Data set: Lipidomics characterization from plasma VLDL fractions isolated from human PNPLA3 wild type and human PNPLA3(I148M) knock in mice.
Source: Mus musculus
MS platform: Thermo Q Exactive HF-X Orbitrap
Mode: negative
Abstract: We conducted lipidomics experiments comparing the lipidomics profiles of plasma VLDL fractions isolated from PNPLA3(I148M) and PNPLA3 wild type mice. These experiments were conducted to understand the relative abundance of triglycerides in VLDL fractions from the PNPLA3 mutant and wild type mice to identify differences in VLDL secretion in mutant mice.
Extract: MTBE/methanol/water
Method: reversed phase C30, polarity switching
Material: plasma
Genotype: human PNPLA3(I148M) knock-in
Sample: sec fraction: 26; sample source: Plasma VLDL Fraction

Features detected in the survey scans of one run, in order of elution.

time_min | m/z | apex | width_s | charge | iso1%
14.17 | 339.905 | 7.1e4 | 16 | - | -
14.20 | 827.631 | 2.3e5 | 11 | - | -
14.20 | 329.158 | 8.6e4 | 49 | - | -
14.21 | 584.906 | 2.7e5 | 153 | - | -
14.21 | 616.871 | 1.3e5 | 7 | - | -
14.21 | 384.936 | 1.3e5 | 10 | - | -
14.21 | 899.584 | 7.7e4 | 7 | - | -
14.22 | 249.964 | 1.3e5 | 7 | - | -
14.22 | 280.940 | 9.3e4 | 11 | - | -
14.22 | 838.950 | 7.6e4 | 4 | - | -
14.22 | 237.076 | 7.2e4 | 20 | - | -
14.22 | 345.983 | 7.1e4 | 5 | - | -
14.24 | 331.973 | 7.9e4 | 8 | - | -
14.24 | 659.467 | 7.4e4 | 7 | - | -
14.25 | 828.633 | 1.3e5 | 12 | - | -
14.25 | 357.078 | 1.0e5 | 27 | - | -
14.25 | 519.919 | 7.4e4 | 22 | - | -
14.25 | 735.584 | 7.2e4 | 4 | - | -
14.27 | 458.895 | 1.5e5 | 48 | - | -
14.27 | 249.964 | 9.8e4 | 6 | - | -
14.27 | 230.097 | 8.4e4 | 13 | - | -
14.27 | 244.107 | 7.6e4 | 28 | - | -
14.27 | 356.978 | 7.2e4 | 16 | - | -
14.28 | 700.531 | 1.2e5 | 5 | - | -
14.30 | 802.617 | 1.0e5 | 7 | - | -
14.30 | 315.103 | 7.1e4 | 14 | - | -
14.31 | 482.958 | 2.4e5 | 27 | - | -
14.31 | 427.972 | 1.3e5 | 52 | - | -
14.31 | 341.108 | 1.3e5 | 12 | - | -
14.31 | 548.883 | 1.0e5 | 46 | - | -
14.31 | 385.135 | 9.8e4 | 45 | - | -
14.31 | 528.470 | 8.6e4 | 15 | - | -
14.31 | 572.822 | 8.5e4 | 23 | - | -
14.31 | 1005.593 | 8.2e4 | 5 | - | -
14.31 | 621.868 | 7.5e4 | 17 | - | -
14.31 | 538.840 | 6.6e4 | 20 | - | -
14.33 | 540.858 | 2.4e5 | 28 | - | -
14.33 | 991.572 | 1.9e5 | 9 | 1 | 36
14.33 | 854.497 | 1.7e5 | 8 | - | -
14.33 | 290.119 | 1.5e5 | 53 | - | -
14.33 | 457.167 | 1.4e5 | 34 | - | -
14.33 | 522.910 | 1.2e5 | 14 | - | -
14.33 | 411.385 | 1.1e5 | 58 | - | -
14.33 | 508.869 | 1.1e5 | 22 | - | -
14.33 | 216.118 | 9.5e4 | 67 | - | -
14.33 | 731.623 | 9.1e4 | 44 | - | -
14.33 | 350.868 | 8.8e4 | 11 | - | -
14.33 | 852.964 | 7.8e4 | 7 | - | -
14.33 | 422.937 | 6.6e4 | 6 | - | -
14.34 | 500.907 | 1.8e5 | 27 | - | -
14.34 | 794.571 | 1.6e5 | 8 | 1 | 66
14.34 | 1058.556 | 1.2e5 | 14 | 1 | 88
14.34 | 585.910 | 9.0e4 | 11 | - | -
14.34 | 236.106 | 8.4e4 | 10 | - | -
14.34 | 505.904 | 8.3e4 | 10 | - | -
14.34 | 245.989 | 8.0e4 | 9 | - | -
14.34 | 894.947 | 7.5e4 | 13 | - | -
14.34 | 434.980 | 7.2e4 | 5 | - | -
14.36 | 213.648 | 2.7e5 | 11 | - | -
14.36 | 844.565 | 2.1e5 | 11 | 1 | 46
14.36 | 801.615 | 2.0e5 | 10 | - | -
14.36 | 213.655 | 1.9e5 | 11 | - | -
14.36 | 514.922 | 1.8e5 | 13 | - | -
14.36 | 937.606 | 1.8e5 | 11 | 1 | 63
14.36 | 439.416 | 1.7e5 | 47 | - | -
14.36 | 492.856 | 1.6e5 | 16 | - | -
14.36 | 213.899 | 1.4e5 | 11 | - | -
14.36 | 542.856 | 1.3e5 | 23 | - | -
14.36 | 425.401 | 1.3e5 | 82 | - | -
14.36 | 690.956 | 1.2e5 | 53 | - | -
14.36 | 375.164 | 1.2e5 | 7 | - | -
14.36 | 794.634 | 1.1e5 | 12 | - | -
14.36 | 506.873 | 1.0e5 | 11 | - | -
14.36 | 530.934 | 1.0e5 | 20 | - | -
14.36 | 555.499 | 9.4e4 | 52 | - | -
14.36 | 213.905 | 9.1e4 | 11 | - | -
14.36 | 649.515 | 9.1e4 | 12 | - | -
14.36 | 1052.539 | 9.0e4 | 5 | - | -
14.36 | 273.121 | 8.4e4 | 20 | - | -
14.36 | 495.479 | 8.1e4 | 47 | - | -
14.36 | 454.901 | 7.9e4 | 10 | - | -
14.36 | 854.129 | 7.6e4 | 9 | - | -
14.36 | 815.605 | 6.8e4 | 7 | - | -
14.37 | 984.552 | 1.3e5 | 11 | 1 | 76
14.37 | 327.093 | 7.7e4 | 12 | - | -
14.37 | 666.511 | 7.7e4 | 31 | - | -
14.37 | 638.813 | 7.4e4 | 62 | - | -
14.37 | 257.125 | 7.0e4 | 24 | - | -
14.39 | 224.963 | 1.2e5 | 14 | - | -
14.39 | 209.154 | 1.2e5 | 63 | - | -
14.39 | 777.636 | 8.7e4 | 11 | - | -
14.39 | 748.531 | 7.3e4 | 8 | - | -
14.40 | 716.525 | 1.7e5 | 9 | 1 | 36
14.40 | 581.527 | 1.2e5 | 8 | - | -
14.40 | 554.939 | 9.3e4 | 22 | - | -
14.40 | 311.169 | 7.6e4 | 30 | - | -
14.40 | 644.806 | 7.4e4 | 6 | - | -
14.42 | 400.109 | 8.8e4 | 36 | - | -
14.43 | 339.905 | 6.8e4 | 7 | - | -
14.43 | 237.076 | 6.7e4 | 11 | - | -
14.43 | 355.124 | 6.7e4 | 12 | - | -
14.43 | 239.903 | 6.6e4 | 17 | - | -
14.45 | 248.941 | 2.8e5 | 9 | - | -
14.45 | 249.964 | 2.0e5 | 8 | - | -
14.45 | 280.940 | 1.1e5 | 8 | - | -
14.45 | 573.891 | 9.2e4 | 30 | - | -
14.45 | 399.150 | 9.0e4 | 49 | - | -
14.45 | 429.136 | 7.1e4 | 20 | - | -
14.46 | 1017.839 | 2.3e5 | 5 | 1 | 42
14.46 | 357.064 | 1.1e5 | 6 | - | -
14.46 | 238.008 | 9.4e4 | 4 | - | -
14.46 | 383.119 | 7.3e4 | 18 | - | -
14.46 | 398.887 | 6.7e4 | 8 | - | -
14.46 | 356.978 | 6.6e4 | 15 | - | -
14.48 | 853.646 | 1.8e5 | 11 | - | -
14.48 | 384.936 | 1.3e5 | 9 | - | -
14.48 | 331.973 | 8.7e4 | 12 | - | -
14.48 | 742.541 | 8.2e4 | 9 | - | -
14.48 | 1044.858 | 7.5e4 | 4 | - | -
14.49 | 294.982 | 2.9e5 | 60 | - | -
14.49 | 262.075 | 9.8e4 | 11 | - | -
14.49 | 511.474 | 9.2e4 | 63 | - | -
14.49 | 407.169 | 6.7e4 | 15 | - | -
14.51 | 225.897 | 1.1e5 | 4 | - | -
14.51 | 232.932 | 1.0e5 | 29 | - | -
14.52 | 375.164 | 9.3e4 | 8 | - | -
14.52 | 422.937 | 7.7e4 | 9 | - | -
14.52 | 304.915 | 7.1e4 | 16 | - | -
14.53 | 821.568 | 1.2e5 | 12 | 1 | 83
14.53 | 357.153 | 1.0e5 | 50 | - | -
14.53 | 470.913 | 1.0e5 | 14 | - | -
14.53 | 494.853 | 9.0e4 | 48 | - | -
14.53 | 505.904 | 8.6e4 | 17 | - | -
14.53 | 521.916 | 7.3e4 | 10 | - | -
14.55 | 960.552 | 1.8e5 | 14 | - | -
14.55 | 427.157 | 1.3e5 | 46 | - | -
14.55 | 499.436 | 1.2e5 | 13 | - | -
14.55 | 981.593 | 1.1e5 | 8 | - | -
14.55 | 1076.888 | 8.7e4 | 7 | - | -
14.55 | 241.095 | 7.8e4 | 7 | - | -
14.55 | 574.820 | 6.5e4 | 12 | - | -
14.56 | 207.654 | 2.3e5 | 12 | - | -
14.56 | 472.936 | 1.7e5 | 50 | - | -
14.56 | 207.899 | 1.7e5 | 12 | - | -
14.56 | 556.872 | 1.4e5 | 16 | - | -
14.56 | 207.905 | 1.2e5 | 11 | - | -
14.56 | 772.959 | 1.2e5 | 35 | - | -
14.56 | 588.836 | 1.2e5 | 13 | - | -
14.56 | 230.097 | 1.0e5 | 10 | - | -
14.56 | 572.822 | 9.8e4 | 19 | - | -
14.56 | 244.107 | 8.5e4 | 6 | - | -
14.56 | 343.174 | 7.8e4 | 18 | - | -
14.56 | 257.125 | 7.7e4 | 4 | - | -
14.56 | 944.575 | 7.5e4 | 14 | 1 | 72
14.56 | 434.981 | 7.2e4 | 10 | - | -
14.56 | 564.896 | 6.9e4 | 5 | - | -
14.58 | 770.571 | 2.4e5 | 12 | 1 | 57
14.58 | 820.565 | 2.3e5 | 11 | - | -
14.58 | 1034.556 | 1.4e5 | 12 | - | -
14.58 | 508.894 | 1.3e5 | 18 | - | -
14.58 | 480.961 | 1.2e5 | 11 | - | -
14.58 | 472.911 | 1.2e5 | 28 | - | -
14.58 | 231.110 | 9.6e4 | 66 | - | -
14.58 | 831.025 | 8.9e4 | 6 | - | -
14.58 | 385.135 | 7.5e4 | 19 | - | -
14.58 | 532.932 | 7.4e4 | 23 | - | -
14.58 | 540.835 | 7.0e4 | 14 | - | -
14.58 | 236.106 | 6.9e4 | 15 | - | -
14.58 | 914.557 | 6.7e4 | 6 | - | -
14.59 | 538.861 | 2.9e5 | 50 | - | -
14.59 | 536.864 | 2.3e5 | 28 | - | -
14.59 | 484.955 | 2.2e5 | 26 | - | -
14.59 | 913.606 | 2.0e5 | 11 | 1 | 65
14.59 | 688.959 | 1.8e5 | 45 | - | -
14.59 | 466.945 | 1.7e5 | 15 | - | -
14.59 | 486.952 | 1.5e5 | 11 | - | -
14.59 | 586.838 | 1.4e5 | 11 | - | -
14.59 | 474.908 | 9.1e4 | 27 | - | -
14.59 | 566.893 | 7.4e4 | 29 | - | -
14.61 | 527.467 | 1.5e5 | 12 | - | -
14.61 | 456.898 | 1.5e5 | 11 | - | -
14.61 | 490.859 | 1.0e5 | 45 | - | -
14.61 | 888.552 | 6.7e4 | 9 | - | -
14.62 | 224.959 | 1.4e5 | 42 | - | -
14.62 | 1035.562 | 1.2e5 | 10 | - | -
14.62 | 534.867 | 1.1e5 | 15 | - | -
14.62 | 341.158 | 8.2e4 | 9 | - | -
14.62 | 901.591 | 7.5e4 | 5 | - | -
14.62 | 303.132 | 7.5e4 | 8 | - | -
14.62 | 519.920 | 7.4e4 | 16 | - | -
14.62 | 469.426 | 6.7e4 | 5 | - | -
14.64 | 793.630 | 2.0e5 | 11 | - | -
14.64 | 253.145 | 1.4e5 | 31 | - | -
14.64 | 961.555 | 1.0e5 | 11 | - | -
14.64 | 777.637 | 7.7e4 | 11 | - | -
14.64 | 621.869 | 7.7e4 | 10 | - | -
14.64 | 548.948 | 6.6e4 | 11 | - | -
14.65 | 485.162 | 7.1e4 | 10 | - | -
14.67 | 352.854 | 2.4e5 | 16 | - | -
14.67 | 498.785 | 1.6e5 | 16 | - | -
14.67 | 834.529 | 1.4e5 | 6 | - | -
14.67 | 258.917 | 1.2e5 | 16 | - | -
14.67 | 249.963 | 1.1e5 | 9 | - | -
14.67 | 225.897 | 1.1e5 | 4 | - | -
14.67 | 249.117 | 1.0e5 | 27 | - | -
14.67 | 634.881 | 9.8e4 | 42 | - | -
14.67 | 642.808 | 8.7e4 | 49 | - | -
14.67 | 235.919 | 7.3e4 | 21 | - | -
14.68 | 248.941 | 2.9e5 | 7 | - | -
14.68 | 616.871 | 7.4e4 | 11 | - | -
14.68 | 356.979 | 6.8e4 | 13 | - | -
14.70 | 262.989 | 8.8e4 | 34 | - | -
14.70 | 736.587 | 7.1e4 | 7 | - | -
14.70 | 239.903 | 6.8e4 | 13 | - | -
14.71 | 311.169 | 7.6e4 | 19 | - | -
14.73 | 314.909 | 1.1e5 | 10 | - | -
14.73 | 315.082 | 8.4e4 | 51 | - | -
14.73 | 384.084 | 8.1e4 | 9 | - | -
14.76 | 249.008 | 2.0e5 | 9 | - | -
14.76 | 862.599 | 1.2e5 | 13 | - | -
14.76 | 383.119 | 6.6e4 | 8 | - | -
14.77 | 396.892 | 1.6e5 | 17 | - | -
14.77 | 342.053 | 7.7e4 | 24 | - | -
14.79 | 245.989 | 8.9e4 | 17 | - | -
14.80 | 260.916 | 6.6e4 | 19 | - | -
14.82 | 212.911 | 2.1e5 | 5 | - | -
14.82 | 207.931 | 1.5e5 | 31 | - | -
14.82 | 325.185 | 7.8e4 | 28 | - | -
14.82 | 232.932 | 7.1e4 | 9 | - | -
14.83 | 249.964 | 1.5e5 | 14 | - | -
14.83 | 514.921 | 6.8e4 | 28 | - | -
14.85 | 892.610 | 1.7e5 | 9 | 1 | 50
14.86 | 602.854 | 8.1e4 | 13 | - | -
14.86 | 313.047 | 6.9e4 | 10 | - | -
14.88 | 358.899 | 2.6e5 | 3 | - | -
14.88 | 913.584 | 1.1e5 | 6 | - | -
14.88 | 258.917 | 8.9e4 | 6 | - | -
14.88 | 249.219 | 7.6e4 | 7 | - | -
14.89 | 249.964 | 1.6e5 | 11 | - | -
14.89 | 362.942 | 8.6e4 | 19 | - | -
14.89 | 371.901 | 8.3e4 | 21 | - | -
14.89 | 750.545 | 7.6e4 | 6 | - | -
14.89 | 304.914 | 7.6e4 | 16 | - | -
14.91 | 248.831 | 1.0e5 | 18 | - | -
14.93 | 868.609 | 8.7e4 | 12 | - | -
14.93 | 288.936 | 6.9e4 | 15 | - | -
14.95 | 249.008 | 2.8e5 | 5 | - | -
14.95 | 882.621 | 1.1e5 | 12 | - | -
14.95 | 840.615 | 9.9e4 | 13 | - | -
14.96 | 800.561 | 1.0e5 | 6 | - | -
14.96 | 313.047 | 8.1e4 | 12 | - | -
14.98 | 357.153 | 9.4e4 | 86 | - | -
14.98 | 495.480 | 6.8e4 | 4 | - | -
14.98 | 384.084 | 6.7e4 | 4 | - | -
14.99 | 818.594 | 3.0e5 | 12 | 1 | 49
15.01 | 249.002 | 2.7e5 | 7 | - | -
15.01 | 350.868 | 2.5e5 | 6 | - | -
15.01 | 924.597 | 2.2e5 | 12 | 1 | 55
15.01 | 992.585 | 9.3e4 | 5 | - | -
15.01 | 788.582 | 8.9e4 | 11 | - | -
15.01 | 358.086 | 8.1e4 | 68 | - | -
15.02 | 249.964 | 1.5e5 | 10 | - | -
15.02 | 586.838 | 7.8e4 | 26 | - | -
15.04 | 842.533 | 9.0e4 | 7 | - | -
15.04 | 466.945 | 8.7e4 | 18 | - | -
15.04 | 844.949 | 6.9e4 | 9 | - | -
15.05 | 864.615 | 2.0e5 | 13 | 1 | 46
15.05 | 841.646 | 7.5e4 | 6 | - | -
15.08 | 248.906 | 3.1e5 | 11 | - | -
15.08 | 514.894 | 1.1e5 | 16 | - | -
15.08 | 385.135 | 9.8e4 | 9 | - | -
15.08 | 278.111 | 9.0e4 | 27 | - | -
15.08 | 239.903 | 7.9e4 | 65 | - | -
15.10 | 400.109 | 9.4e4 | 30 | - | -
15.11 | 346.997 | 8.0e4 | 18 | - | -
15.13 | 362.941 | 7.0e4 | 16 | - | -
15.14 | 838.598 | 9.2e4 | 18 | - | -
15.14 | 235.919 | 8.0e4 | 14 | - | -
15.14 | 259.936 | 6.9e4 | 10 | - | -
15.16 | 590.898 | 9.5e4 | 152 | - | -
15.16 | 285.909 | 9.1e4 | 145 | - | -
15.17 | 764.582 | 2.1e5 | 13 | 1 | 47
15.17 | 844.609 | 1.5e5 | 11 | - | -
15.17 | 248.826 | 7.3e4 | 9 | - | -
15.19 | 311.169 | 1.0e5 | 16 | - | -
15.19 | 342.053 | 6.5e4 | 5 | - | -
15.22 | 560.876 | 2.6e5 | 5 | - | -
15.22 | 337.906 | 1.9e5 | 87 | - | -
15.22 | 312.911 | 1.7e5 | 6 | - | -
15.22 | 258.916 | 9.5e4 | 7 | - | -
15.22 | 250.161 | 9.4e4 | 39 | - | -
15.22 | 498.785 | 9.3e4 | 8 | - | -
15.22 | 1029.874 | 8.5e4 | 12 | - | -
15.22 | 315.103 | 6.7e4 | 19 | - | -
15.23 | 224.958 | 1.3e5 | 35 | - | -
15.23 | 216.118 | 7.7e4 | 23 | - | -
15.23 | 486.952 | 7.5e4 | 12 | - | -
15.25 | 398.887 | 7.0e4 | 14 | - | -
15.26 | 296.982 | 2.6e5 | 72 | - | -
15.26 | 616.871 | 7.5e4 | 39 | - | -
15.26 | 602.854 | 7.3e4 | 71 | - | -
15.26 | 231.110 | 7.1e4 | 11 | - | -
15.28 | 262.990 | 6.7e4 | 21 | - | -
15.29 | 700.530 | 1.4e5 | 5 | - | -
15.29 | 247.794 | 9.1e4 | 100 | - | -
15.29 | 511.474 | 7.5e4 | 26 | - | -
15.29 | 500.907 | 6.6e4 | 14 | - | -
15.31 | 768.556 | 1.2e5 | 7 | 1 | 52
15.34 | 844.550 | 9.6e4 | 6 | 1 | 54
15.34 | 471.943 | 6.6e4 | 8 | - | -
15.35 | 339.905 | 8.2e4 | 67 | - | -
15.37 | 259.936 | 9.9e4 | 7 | - | -
15.37 | 492.856 | 6.9e4 | 7 | - | -
15.38 | 312.911 | 2.1e5 | 11 | - | -
15.40 | 384.948 | 7.3e4 | 53 | - | -
15.43 | 228.905 | 7.4e4 | 12 | - | -
15.44 | 249.964 | 1.7e5 | 20 | - | -
15.46 | 658.820 | 7.1e4 | 21 | - | -
15.47 | 562.874 | 2.2e5 | 11 | - | -
15.47 | 882.624 | 1.9e5 | 12 | 1 | 65
15.47 | 232.932 | 1.2e5 | 25 | - | -
15.50 | 249.964 | 1.5e5 | 4 | - | -
15.50 | 260.916 | 8.1e4 | 27 | - | -
15.50 | 372.127 | 7.0e4 | 6 | - | -
15.50 | 427.972 | 6.7e4 | 6 | - | -
15.52 | 840.614 | 2.4e5 | 13 | 1 | 50
15.53 | 248.949 | 2.3e5 | 37 | - | -
15.53 | 227.028 | 6.5e4 | 36 | - | -
15.55 | 249.023 | 1.5e5 | 41 | - | -
15.56 | 248.826 | 9.2e4 | 13 | - | -
15.56 | 231.048 | 9.1e4 | 117 | - | -
15.58 | 315.082 | 9.0e4 | 30 | - | -
15.58 | 262.990 | 7.7e4 | 9 | - | -
15.59 | 352.854 | 2.4e5 | 8 | - | -
15.59 | 348.859 | 2.4e5 | 8 | - | -
15.59 | 225.897 | 1.1e5 | 45 | - | -
15.59 | 238.008 | 9.5e4 | 75 | - | -
15.59 | 245.989 | 7.7e4 | 73 | - | -
15.59 | 228.905 | 7.5e4 | 9 | - | -
15.61 | 259.936 | 9.8e4 | 12 | - | -
15.61 | 403.093 | 9.8e4 | 34 | - | -
15.62 | 778.577 | 8.5e4 | 5 | - | -
15.64 | 258.916 | 9.6e4 | 7 | - | -
15.64 | 247.983 | 8.6e4 | 15 | - | -
15.64 | 216.118 | 6.9e4 | 48 | - | -
15.68 | 249.964 | 1.9e5 | 19 | - | -
15.68 | 250.161 | 9.6e4 | 17 | - | -
15.68 | 590.898 | 7.6e4 | 21 | - | -
15.70 | 906.624 | 1.2e5 | 12 | - | -
15.70 | 247.795 | 7.7e4 | 30 | - | -
15.71 | 350.868 | 2.8e5 | 13 | - | -
15.71 | 236.930 | 1.4e5 | 4 | - | -
15.73 | 816.614 | 2.2e5 | 10 | 1 | 54
15.73 | 248.937 | 1.2e5 | 9 | - | -
15.73 | 731.623 | 8.1e4 | 15 | - | -
15.73 | 540.924 | 7.3e4 | 10 | - | -
15.76 | 288.936 | 8.9e4 | 30 | - | -
15.77 | 427.156 | 7.4e4 | 24 | - | -
15.79 | 428.102 | 9.7e4 | 12 | - | -
15.79 | 208.073 | 9.2e4 | 66 | - | -
15.79 | 342.053 | 8.2e4 | 30 | - | -
15.79 | 341.108 | 7.3e4 | 14 | - | -
15.79 | 427.971 | 7.0e4 | 13 | - | -
15.79 | 301.115 | 6.8e4 | 7 | - | -
15.82 | 778.577 | 1.7e5 | 7 | 1 | 56
15.82 | 685.591 | 1.3e5 | 10 | - | -
15.82 | 249.215 | 1.1e5 | 8 | - | -
15.82 | 756.946 | 9.4e4 | 73 | - | -
15.82 | 457.167 | 8.9e4 | 22 | - | -
15.82 | 539.506 | 8.7e4 | 15 | - | -
15.82 | 235.933 | 8.1e4 | 13 | - | -
15.82 | 314.909 | 7.4e4 | 11 | - | -
15.82 | 690.956 | 7.3e4 | 41 | - | -
15.83 | 900.597 | 2.4e5 | 12 | 1 | 80
15.83 | 923.648 | 1.7e5 | 12 | 1 | 57
15.83 | 248.937 | 1.5e5 | 7 | - | -
15.83 | 248.828 | 8.8e4 | 3 | - | -
15.83 | 642.807 | 8.1e4 | 39 | - | -
15.83 | 621.867 | 7.0e4 | 9 | - | -
15.83 | 327.093 | 6.8e4 | 11 | - | -
15.83 | 266.910 | 6.8e4 | 8 | - | -
15.85 | 610.843 | 9.3e4 | 23 | - | -
15.85 | 616.871 | 8.4e4 | 15 | - | -
15.85 | 534.932 | 8.1e4 | 51 | - | -
15.85 | 772.958 | 7.3e4 | 19 | - | -
15.85 | 311.048 | 6.6e4 | 7 | - | -
15.86 | 835.618 | 1.3e5 | 11 | - | -
15.86 | 413.091 | 9.5e4 | 21 | - | -
15.86 | 658.820 | 8.5e4 | 11 | - | -
15.86 | 968.584 | 7.6e4 | 10 | - | -
15.86 | 315.103 | 6.9e4 | 24 | - | -
15.86 | 991.639 | 6.6e4 | 3 | - | -
15.87 | 249.117 | 8.4e4 | 6 | - | -
15.90 | 218.078 | 1.0e5 | 20 | - | -
15.90 | 540.924 | 7.1e4 | 9 | - | -
15.92 | 500.907 | 9.9e4 | 34 | - | -
15.92 | 826.644 | 9.5e4 | 7 | - | -
15.92 | 499.436 | 9.3e4 | 36 | - | -
15.92 | 472.936 | 8.5e4 | 19 | - | -
15.92 | 384.084 | 7.9e4 | 20 | - | -
